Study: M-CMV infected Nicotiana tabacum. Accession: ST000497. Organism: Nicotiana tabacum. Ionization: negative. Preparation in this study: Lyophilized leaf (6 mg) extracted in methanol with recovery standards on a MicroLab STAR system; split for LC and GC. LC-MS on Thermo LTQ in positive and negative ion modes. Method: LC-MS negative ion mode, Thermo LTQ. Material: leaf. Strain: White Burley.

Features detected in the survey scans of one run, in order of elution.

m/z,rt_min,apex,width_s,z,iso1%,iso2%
232.0,1.62,2.7e3,15,-,-,-
380.2,1.62,1.3e3,2,-,-,-
290.1,1.62,1.2e3,2,-,-,-
666.4,1.63,8.5e2,4,-,-,-
325.2,1.63,7.6e2,5,-,-,-
240.1,1.63,5.6e2,4,-,-,-
481.1,1.63,5.2e2,4,-,-,-
331.1,1.64,3.4e3,2,1,19,-
229.1,1.65,1.3e3,4,-,-,-
110.2,1.65,7.9e2,6,-,-,-
291.1,1.65,5.6e2,4,-,-,-
357.0,1.65,1.1e3,5,-,-,-
370.2,1.65,6.5e2,5,-,-,-
353.0,1.67,3.5e3,2,-,-,-
154.1,1.67,3.0e3,2,-,-,-
267.1,1.67,1.7e3,2,1,15,-
352.1,1.67,1.1e3,5,-,-,-
417.2,1.67,9.6e2,2,-,-,-
377.1,1.67,9.3e2,4,-,-,-
391.1,1.67,7.8e2,3,-,-,-
415.9,1.67,7.3e2,4,-,-,-
266.1,1.68,8.6e2,3,-,-,-
492.8,1.68,5.6e2,2,-,-,-
468.2,1.69,5.3e2,5,-,-,-
369.2,1.70,2.1e3,2,-,-,-
361.2,1.70,1.2e3,2,1,27,-
160.2,1.70,8.6e2,11,-,-,-
433.2,1.70,5.9e2,3,1,42,-
529.2,1.71,2.0e3,2,1,29,-
367.2,1.71,1.1e3,3,-,-,-
304.1,1.71,8.2e2,3,-,-,-
328.1,1.71,4.1e3,2,1,18,-
393.1,1.71,1.2e3,2,-,-,-
419.2,1.71,5.8e2,4,-,-,-
201.1,1.72,3.2e3,2,1,18,-
351.1,1.72,1.5e3,4,-,-,-
311.2,1.72,7.2e2,3,-,-,-
488.2,1.72,5.8e2,2,-,-,-
136.0,1.73,3.8e3,5,-,-,-
243.1,1.73,1.3e3,3,-,-,-
666.4,1.73,1.2e3,2,1,36,-
230.9,1.74,2.7e3,2,-,-,-
301.1,1.74,2.2e3,2,1,16,-
293.1,1.74,8.8e2,5,-,-,-
429.3,1.74,8.0e2,3,-,-,-
358.1,1.74,6.4e2,7,-,-,-
272.2,1.74,5.0e2,6,-,-,-
132.2,1.75,2.4e3,6,-,-,-
372.2,1.76,1.9e3,4,1,26,14
178.2,1.76,1.7e3,2,-,-,-
385.0,1.76,1.3e3,4,1,31,-
403.1,1.76,8.4e2,4,-,-,-
449.2,1.76,5.0e2,4,-,-,-
339.1,1.76,4.0e3,2,1,15,-
111.3,1.76,2.1e3,10,-,-,-
258.2,1.76,5.5e2,5,-,-,-
270.2,1.76,5.3e2,7,-,-,-
343.1,1.77,4.8e3,2,1,19,-
447.2,1.77,1.6e3,2,-,-,-
379.1,1.77,5.4e2,5,-,-,-
263.1,1.78,4.5e3,4,1,29,-
233.1,1.78,1.7e3,3,-,-,-
431.2,1.78,1.1e3,2,-,-,-
335.1,1.79,1.3e3,2,-,-,-
398.0,1.79,1.0e3,2,-,-,-
314.0,1.80,2.2e3,2,-,-,-
361.3,1.80,1.2e3,2,-,-,-
326.1,1.80,1.1e3,4,-,-,-
370.2,1.80,9.4e2,2,-,-,-
306.4,1.80,7.1e2,5,-,-,-
371.2,1.80,6.4e2,3,-,-,-
317.1,1.81,1.8e3,3,-,-,-
351.0,1.81,7.2e2,2,-,-,-
287.1,1.81,6.8e2,3,-,-,-
250.3,1.82,1.8e3,25,-,-,-
504.2,1.82,1.7e3,3,1,44,-
291.1,1.82,7.6e2,4,-,-,-
236.1,1.82,7.1e2,11,-,-,-
424.1,1.82,7.3e2,2,-,-,-
414.4,1.82,6.3e2,3,1,44,-
296.2,1.84,5.5e2,6,-,-,-
421.1,1.85,7.6e2,4,-,-,-
381.3,1.86,1.1e3,3,-,-,-
196.1,1.86,6.3e2,5,-,-,-
311.1,1.87,3.8e3,2,1,22,-
155.1,1.87,3.3e3,2,-,-,-
377.0,1.87,9.3e2,3,1,30,-
504.2,1.87,2.1e3,2,-,-,-
361.2,1.87,9.7e2,2,-,-,-
285.1,1.87,9.1e2,8,-,-,-
254.3,1.88,2.6e3,7,-,-,-
509.2,1.88,2.4e3,2,1,27,15
405.2,1.88,8.7e2,2,-,-,-
345.1,1.89,2.1e3,3,-,-,-
337.2,1.89,1.2e3,2,-,-,-
433.2,1.90,1.4e3,2,1,22,-
346.2,1.90,8.8e2,3,-,-,-
279.1,1.91,2.2e3,2,1,23,-
315.1,1.91,1.5e3,3,-,-,-
452.2,1.91,1.3e3,2,-,-,-
341.4,1.91,9.8e2,3,-,-,-
246.1,1.91,8.1e2,3,-,-,-
277.2,1.91,7.4e2,11,-,-,-
399.2,1.91,5.5e2,4,-,-,-
347.1,1.91,5.4e2,14,-,-,-
372.7,1.91,4.9e2,4,-,-,-
342.1,1.92,3.3e3,1,1,37,-
358.2,1.92,3.0e3,3,-,-,-
256.2,1.92,2.9e3,4,1,28,-
307.2,1.92,2.7e3,2,-,-,-
230.0,1.92,2.7e3,2,-,-,-
249.1,1.92,2.5e3,2,-,-,-
218.0,1.92,2.5e3,2,-,-,-
222.2,1.92,2.3e3,4,-,-,-
231.1,1.92,2.2e3,3,-,-,-
244.1,1.92,1.7e3,3,-,-,-
278.8,1.92,1.7e3,4,-,-,-
217.1,1.92,1.6e3,2,-,-,-
385.2,1.92,1.6e3,1,1,31,-
240.2,1.92,1.4e3,2,-,-,-
359.2,1.92,1.4e3,2,1,21,-
384.3,1.92,1.3e3,2,-,-,-
265.1,1.92,1.3e3,2,-,-,-
383.3,1.92,1.2e3,2,-,-,-
289.2,1.92,1.2e3,2,-,-,-
228.1,1.92,1.1e3,3,-,-,-
357.2,1.92,1.0e3,2,-,-,-
317.2,1.92,9.8e2,4,-,-,-
382.2,1.92,9.3e2,2,-,-,-
712.5,1.92,7.6e2,3,1,46,-
274.2,1.92,6.3e2,2,-,-,-
349.2,1.92,6.3e2,2,-,-,-
450.2,1.92,5.8e2,4,-,-,-
304.1,1.92,5.6e2,5,-,-,-
443.3,1.92,5.5e2,3,-,-,-
303.1,1.92,5.2e2,3,-,-,-
272.2,1.92,4.9e2,6,-,-,-
229.0,1.92,1.7e3,3,-,-,-
215.1,1.92,9.2e2,3,-,-,-
216.0,1.92,7.9e2,3,-,-,-
355.1,1.92,7.3e2,3,-,-,-
356.2,1.92,6.4e2,4,-,-,-
353.2,1.93,1.9e3,2,1,26,-
270.2,1.93,1.8e3,2,-,-,-
245.1,1.93,1.3e3,3,-,-,-
333.0,1.93,8.5e2,1,-,-,-
323.2,1.93,6.7e2,2,1,34,-
275.2,1.93,6.0e2,2,-,-,-
317.9,1.93,5.7e2,4,-,-,-
236.2,1.94,1.9e3,2,-,-,-
235.2,1.94,9.6e2,4,-,-,-
398.9,1.94,5.0e2,2,-,-,-
243.1,1.95,2.8e3,2,-,-,-
403.2,1.95,2.0e3,2,1,28,-
258.2,1.95,1.3e3,3,-,-,-
208.0,1.95,1.2e3,2,-,-,-
551.3,1.95,7.7e2,4,1,35,-
248.1,1.95,7.4e2,5,-,-,-
918.0,1.95,5.6e2,4,-,-,-
247.1,1.96,1.7e3,3,-,-,-
96.3,1.97,2.3e3,13,-,-,-
544.1,1.97,1.3e3,2,1,31,25
419.2,1.97,1.0e3,4,1,30,-
265.1,1.97,2.8e3,4,-,-,-
837.1,1.97,8.8e2,3,1,37,-
456.2,1.97,5.7e2,3,-,-,-
386.3,1.97,5.6e2,4,-,-,-
373.1,1.97,5.2e2,5,-,-,-
335.2,1.97,5.1e2,3,-,-,-
327.2,1.98,1.8e3,3,-,-,-
266.1,1.98,1.3e3,4,-,-,-
331.2,1.98,8.0e2,3,-,-,-
328.2,1.98,7.7e2,3,-,-,-
329.2,1.99,1.4e3,2,-,-,-
515.2,1.99,1.3e3,4,1,39,-
374.1,1.99,5.4e2,3,-,-,-
504.2,2.00,1.4e3,3,-,-,-
377.2,2.00,6.4e2,3,-,-,-
431.1,2.00,6.1e2,3,-,-,-
241.2,2.01,3.8e3,2,1,25,-
201.1,2.01,1.8e3,2,-,-,-
278.2,2.01,1.2e3,3,-,-,-
309.2,2.01,9.4e2,3,1,28,-
352.3,2.01,7.5e2,3,-,-,-
314.2,2.01,5.7e2,4,-,-,-
295.1,2.01,5.6e2,10,-,-,-
354.0,2.01,5.4e2,7,-,-,-
90.2,2.02,2.7e3,18,-,-,-
401.1,2.02,1.6e3,2,1,28,-
481.2,2.02,1.3e3,3,1,36,29
398.2,2.02,9.5e2,3,-,-,-
275.2,2.02,9.4e2,2,-,-,-
314.5,2.02,6.3e2,12,-,-,-
436.3,2.03,9.9e2,4,1,36,-
359.2,2.03,5.9e2,3,-,-,-
345.1,2.03,1.2e3,3,-,-,-
319.4,2.04,6.5e2,15,-,-,-
435.1,2.04,4.9e2,6,-,-,-
278.5,2.05,7.5e2,4,-,-,-
410.0,2.06,2.0e3,2,-,-,-
453.1,2.06,1.9e3,3,-,-,-
504.2,2.06,1.6e3,3,1,34,15
407.3,2.06,1.6e3,3,-,-,-
382.2,2.06,1.3e3,2,-,-,-
489.0,2.06,1.3e3,2,-,-,-
455.0,2.06,8.8e2,4,-,-,-
234.1,2.06,8.0e2,3,-,-,-
160.2,2.06,6.6e2,3,-,-,-
490.4,2.06,6.4e2,6,-,-,-
292.3,2.06,6.0e2,3,-,-,-
294.1,2.06,5.3e2,3,-,-,-
287.2,2.06,5.2e2,6,-,-,-
403.1,2.07,1.7e3,3,-,-,-
449.3,2.07,9.5e2,3,-,-,-
156.1,2.07,8.6e2,3,-,-,-
216.1,2.07,5.5e2,6,-,-,-
409.3,2.07,5.1e2,5,-,-,-
499.2,2.08,1.2e3,2,1,33,-
224.1,2.08,8.1e2,3,-,-,-
411.1,2.08,1.1e3,2,-,-,-
132.1,2.09,2.4e3,27,-,-,-
339.2,2.10,8.1e2,3,-,-,-
543.9,2.11,3.7e3,3,1,26,-
182.0,2.11,2.6e3,3,-,-,-
289.2,2.11,1.7e3,2,-,-,-
337.2,2.11,8.6e2,3,-,-,-
359.1,2.11,6.9e2,5,-,-,-
592.1,2.12,7.6e2,2,-,-,-
270.8,2.12,7.6e2,4,-,-,-
315.1,2.13,1.2e3,5,-,-,-
460.1,2.13,7.2e2,3,-,-,-
401.1,2.13,6.6e2,4,-,-,-
461.2,2.13,5.9e2,2,-,-,-
263.2,2.13,8.7e2,4,-,-,-
402.2,2.13,4.9e2,2,-,-,-
509.2,2.14,1.5e3,2,-,-,-
265.1,2.14,1.2e3,6,-,-,-
471.2,2.14,9.0e2,2,1,44,-
726.2,2.14,5.5e2,2,1,55,-
272.1,2.14,5.4e2,5,-,-,-
349.1,2.14,5.4e2,2,-,-,-
529.2,2.15,3.7e3,3,1,25,-
313.1,2.15,1.0e3,3,-,-,-
376.2,2.15,8.8e2,3,-,-,-
525.4,2.15,5.0e2,4,-,-,-
248.1,2.16,2.1e3,3,-,-,-
231.1,2.16,2.1e3,5,-,-,-
230.1,2.16,1.8e3,4,-,-,-
246.1,2.16,1.7e3,4,-,-,-
499.2,2.16,1.5e3,2,-,-,-
331.1,2.16,1.2e3,2,-,-,-
266.0,2.16,1.2e3,3,-,-,-
291.2,2.16,1.1e3,3,-,-,-
259.1,2.16,1.1e3,6,-,-,-
382.2,2.16,1.1e3,2,-,-,-
375.2,2.16,7.1e2,3,-,-,-
873.0,2.16,7.0e2,1,-,-,-
202.1,2.16,6.8e2,6,-,-,-
447.3,2.16,6.6e2,3,-,-,-
224.3,2.16,6.4e2,3,-,-,-
521.3,2.16,5.8e2,1,-,-,-
668.4,2.16,5.6e2,2,1,58,-
477.3,2.16,5.3e2,3,-,-,-
253.3,2.17,4.0e3,2,-,-,-
663.5,2.17,2.8e3,2,-,-,-
191.1,2.17,2.7e3,2,-,-,-
292.2,2.17,2.7e3,3,-,-,-
201.3,2.17,2.3e3,3,-,-,-
627.1,2.17,2.2e3,2,1,22,-
859.5,2.17,2.0e3,2,1,43,-
271.2,2.17,1.9e3,3,1,28,-
244.1,2.17,1.5e3,2,-,-,-
879.6,2.17,1.3e3,2,-,-,-
395.3,2.17,1.3e3,2,-,-,-
381.4,2.17,1.2e3,2,-,-,-
293.1,2.17,1.1e3,3,-,-,-
240.2,2.17,8.8e2,3,-,-,-
258.2,2.17,8.3e2,3,-,-,-
620.5,2.17,8.3e2,2,-,-,-
446.3,2.17,7.7e2,2,-,-,-
662.5,2.17,7.0e2,2,-,-,-
262.2,2.17,6.8e2,3,-,-,-
621.7,2.17,6.6e2,2,-,-,-
270.3,2.17,5.7e2,3,-,-,-
438.3,2.18,4.4e3,2,-,-,-
414.4,2.18,2.4e3,2,-,-,-
251.1,2.18,2.3e3,2,-,-,-
453.3,2.18,1.9e3,3,-,-,-
222.2,2.18,1.8e3,3,-,-,-
624.2,2.18,1.7e3,2,-,-,-
308.0,2.18,1.5e3,3,-,-,-
895.4,2.18,1.3e3,4,-,-,-
321.2,2.18,1.2e3,3,-,-,-
858.5,2.18,1.2e3,2,-,-,-
307.3,2.18,1.0e3,3,-,-,-
267.1,2.18,9.9e2,2,-,-,-
322.0,2.18,7.4e2,4,-,-,-
383.2,2.18,7.2e2,3,-,-,-
739.1,2.18,7.1e2,3,-,-,-
306.3,2.18,6.5e2,3,-,-,-
286.4,2.18,6.5e2,5,-,-,-
273.2,2.18,6.3e2,5,-,-,-
881.5,2.18,5.9e2,2,-,-,-
458.3,2.18,5.3e2,9,-,-,-
320.5,2.18,5.0e2,3,-,-,-
410.0,2.18,2.3e3,2,1,35,-
220.2,2.18,1.3e3,2,-,-,-
412.2,2.18,9.7e2,2,-,-,-
396.3,2.18,8.4e2,2,-,-,-
646.7,2.18,8.2e2,3,-,-,-
479.3,2.18,5.5e2,2,-,-,-
451.2,2.19,9.3e2,4,1,37,-
335.2,2.19,7.4e2,2,-,-,-
289.0,2.20,3.9e3,2,1,20,-
245.1,2.20,3.9e3,3,-,-,-
386.2,2.20,1.9e3,2,1,31,-
697.2,2.20,6.4e2,3,-,-,-
485.4,2.20,5.9e2,4,-,-,-
612.1,2.21,2.5e3,2,-,-,-
423.2,2.21,2.3e3,4,1,27,-
190.3,2.21,5.8e2,11,-,-,-
241.2,2.22,1.0e3,11,-,-,-
357.1,2.22,8.4e2,5,-,-,-
403.2,2.22,7.1e2,6,-,-,-
180.1,2.23,1.9e3,4,-,-,-
160.2,2.23,9.3e2,28,-,-,-
288.9,2.24,2.4e3,2,-,-,-
96.2,2.24,1.3e3,15,-,-,-
372.7,2.24,5.0e2,7,-,-,-
236.8,2.25,1.6e3,6,-,-,-
389.2,2.25,6.7e2,8,-,-,-
307.2,2.26,4.8e3,3,1,19,-
351.2,2.26,4.0e3,3,1,17,-
417.3,2.26,1.6e3,2,-,-,-
268.1,2.26,1.5e3,2,-,-,-
361.1,2.26,8.7e2,3,-,-,-
238.0,2.26,7.5e2,3,-,-,-
288.3,2.26,5.1e2,3,-,-,-
461.4,2.27,7.2e2,4,-,-,-
82.4,2.27,6.3e2,3,-,-,-
416.4,2.27,6.2e2,9,-,-,-
319.4,2.27,5.8e2,3,-,-,-
270.2,2.28,1.2e3,2,-,-,-
277.2,2.28,1.1e3,3,-,-,-
390.1,2.28,4.3e3,2,1,29,-
337.2,2.28,4.1e3,2,1,19,-
431.1,2.28,3.8e3,2,1,30,-
414.1,2.28,3.0e3,2,-,-,-
453.0,2.28,2.9e3,2,1,39,-
737.0,2.28,2.4e3,3,-,-,-
415.1,2.28,2.2e3,2,-,-,-
407.2,2.28,1.4e3,2,1,36,-
759.1,2.28,1.2e3,2,-,-,-
406.2,2.28,1.1e3,2,-,-,-
404.2,2.28,9.6e2,2,-,-,-
706.1,2.28,8.9e2,2,1,40,-
317.5,2.28,8.2e2,10,-,-,-
336.3,2.29,1.4e3,2,-,-,-
388.4,2.29,7.7e2,4,-,-,-
430.1,2.29,7.7e2,4,-,-,-
218.1,2.29,6.1e2,14,-,-,-
753.1,2.29,5.0e2,3,-,-,-
592.0,2.30,2.0e3,2,1,32,-
385.2,2.30,1.9e3,1,-,-,-
236.2,2.30,1.0e3,8,-,-,-
321.2,2.30,9.9e2,2,-,-,-
496.2,2.30,5.4e2,9,-,-,-
347.2,2.30,5.4e2,8,-,-,-
409.3,2.30,5.4e2,8,-,-,-
330.2,2.30,5.1e2,3,-,-,-
215.2,2.31,2.5e3,2,1,18,-
455.2,2.31,1.5e3,2,-,-,-
393.1,2.32,8.6e2,3,-,-,-
307.1,2.33,3.3e3,2,-,-,-
315.1,2.33,9.6e2,9,-,-,-
279.2,2.33,2.2e3,3,-,-,-
86.3,2.33,1.7e3,13,-,-,-
400.2,2.33,1.3e3,2,-,-,-
375.1,2.33,1.1e3,3,-,-,-
784.1,2.33,1.1e3,3,-,-,-
359.2,2.33,8.9e2,4,-,-,-
539.2,2.33,8.3e2,3,1,41,-
367.2,2.33,7.1e2,2,-,-,-
278.4,2.33,6.8e2,3,-,-,-
259.0,2.33,6.4e2,5,-,-,-
513.1,2.33,5.6e2,3,-,-,-
265.1,2.34,3.2e3,2,1,18,-
417.3,2.34,1.6e3,3,-,-,-
530.1,2.34,1.4e3,3,1,30,-
460.1,2.34,9.2e2,3,-,-,-
462.2,2.34,6.7e2,5,-,-,-
314.4,2.34,6.6e2,7,-,-,-
684.3,2.34,6.3e2,3,-,-,-
605.1,2.34,5.3e2,4,1,59,-
272.4,2.34,5.1e2,6,-,-,-
418.3,2.35,7.8e2,4,-,-,-
258.7,2.35,5.1e2,6,-,-,-
551.2,2.36,9.5e2,2,1,50,-
589.1,2.37,2.5e3,3,1,31,10
450.1,2.37,1.4e3,3,-,-,-
